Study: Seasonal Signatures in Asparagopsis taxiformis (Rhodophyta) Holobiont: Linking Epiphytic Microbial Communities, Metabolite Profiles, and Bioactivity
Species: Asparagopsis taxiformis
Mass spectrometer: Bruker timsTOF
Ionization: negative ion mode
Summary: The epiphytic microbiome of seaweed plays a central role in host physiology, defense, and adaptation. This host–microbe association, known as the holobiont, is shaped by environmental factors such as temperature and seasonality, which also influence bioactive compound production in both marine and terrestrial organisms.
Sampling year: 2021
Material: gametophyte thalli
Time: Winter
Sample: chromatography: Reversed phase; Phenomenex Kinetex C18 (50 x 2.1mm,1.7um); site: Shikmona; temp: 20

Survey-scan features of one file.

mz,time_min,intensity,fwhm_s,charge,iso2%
589.2029,9.10,2.6e3,47,-,-
627.4029,9.13,4.5e3,9,-,-
321.2423,9.13,4.2e3,11,-,-
935.4091,9.13,4.0e3,9,-,-
601.2295,9.13,3.1e3,43,-,-
399.2203,9.13,3.1e3,9,-,-
615.2453,9.13,3.0e3,45,-,-
445.3318,9.13,3.0e3,7,-,-
647.4193,9.13,2.9e3,9,-,-
947.3227,9.13,2.2e3,7,-,-
553.2262,9.13,2.1e3,49,-,-
603.2285,9.13,1.9e3,39,-,-
537.3801,9.13,1.8e3,13,-,-
617.2439,9.13,1.6e3,43,-,-
613.2472,9.13,1.6e3,43,-,-
866.5910,9.13,1.6e3,34,-,-
281.7259,9.17,4.5e3,9,-,-
281.5771,9.17,4.3e3,7,-,-
381.2281,9.17,4.3e3,11,-,-
331.0566,9.17,4.3e3,9,-,-
281.7432,9.17,4.3e3,11,-,-
281.6436,9.17,4.2e3,9,-,-
281.7034,9.17,4.1e3,9,-,-
281.8518,9.17,4.0e3,7,-,-
339.2066,9.17,3.9e3,9,-,-
281.7666,9.17,3.7e3,9,-,-
281.8092,9.17,3.5e3,11,-,-
282.0008,9.17,3.3e3,7,-,-
282.0427,9.17,3.2e3,9,-,-
837.4802,9.17,3.2e3,8,-,-
126.9222,9.17,2.9e3,43,-,-
282.0073,9.17,2.8e3,11,-,-
296.2679,9.17,2.3e3,15,-,-
379.2317,9.17,2.0e3,8,-,-
403.3233,9.17,1.8e3,17,-,-
654.4600,9.17,1.7e3,17,-,-
799.4655,9.20,3.3e3,13,-,-
983.4046,9.20,3.2e3,19,-,-
124.9245,9.20,3.1e3,37,-,-
468.2287,9.20,2.6e3,8,-,-
453.3227,9.20,2.2e3,9,-,-
281.8302,9.20,2.1e3,11,-,-
138.9401,9.20,1.8e3,9,-,-
443.1413,9.20,1.4e3,37,-,-
179.0561,9.23,2.3e3,32,-,-
140.9381,9.23,1.4e3,15,-,-
355.2859,9.29,2.8e3,19,-,-
297.2440,9.29,1.4e3,52,-,-
122.9695,9.32,3.8e3,38,-,-
690.4811,9.32,1.9e3,11,-,-
442.2649,9.32,1.8e3,36,-,-
563.2483,9.32,1.5e3,23,-,-
381.3373,9.32,1.3e3,11,-,-
577.4468,9.32,1.3e3,17,-,-
572.4356,9.35,3.4e3,11,-,-
383.1746,9.35,1.8e3,58,-,-
345.2824,9.35,1.7e3,38,-,-
299.0267,9.35,1.4e3,8,-,-
843.3934,9.39,4.1e3,9,-,-
525.3807,9.39,3.6e3,9,-,-
575.4533,9.39,2.8e3,13,-,-
495.3694,9.39,1.7e3,21,-,-
829.4742,9.42,2.8e3,13,-,-
455.2716,9.42,2.7e3,58,-,-
337.2365,9.42,1.9e3,9,-,-
627.4018,9.42,1.5e3,8,-,-
493.3717,9.45,4.5e3,15,-,-
172.9106,9.45,4.2e3,15,-,-
555.3899,9.45,1.4e3,9,-,-
553.1361,9.48,4.3e3,8,-,-
652.2865,9.48,2.7e3,13,-,-
717.4943,9.48,2.6e3,11,-,-
488.2573,9.48,1.8e3,9,-,-
455.3402,9.48,1.5e3,11,-,-
668.4933,9.51,4.5e3,8,-,-
239.0603,9.51,4.4e3,6,-,-
507.3694,9.51,4.1e3,26,1,-
701.4424,9.51,3.3e3,13,1,-
635.5431,9.51,2.4e3,15,-,-
367.3229,9.51,2.3e3,21,-,-
911.3807,9.51,1.8e3,17,-,-
585.3595,9.51,1.2e3,8,-,-
328.2863,9.54,3.2e3,9,-,-
705.4976,9.54,2.0e3,13,-,-
537.3046,9.54,1.6e3,24,-,-
569.3291,9.54,1.4e3,17,-,-
515.2821,9.54,1.4e3,9,-,-
720.2955,9.57,4.1e3,9,-,-
632.4567,9.57,1.9e3,7,-,-
853.5141,9.57,1.9e3,15,-,-
705.5968,9.61,1.8e3,13,-,-
612.4667,9.67,3.6e3,9,-,-
352.2048,9.67,1.3e3,9,-,-
666.3021,9.70,3.6e3,22,1,-
689.4849,9.70,2.8e3,7,-,-
625.5594,9.70,2.7e3,11,-,-
845.5039,9.70,2.6e3,26,-,-
602.4436,9.70,2.5e3,7,-,-
456.2701,9.70,1.9e3,21,-,-
837.5158,9.70,1.6e3,17,-,-
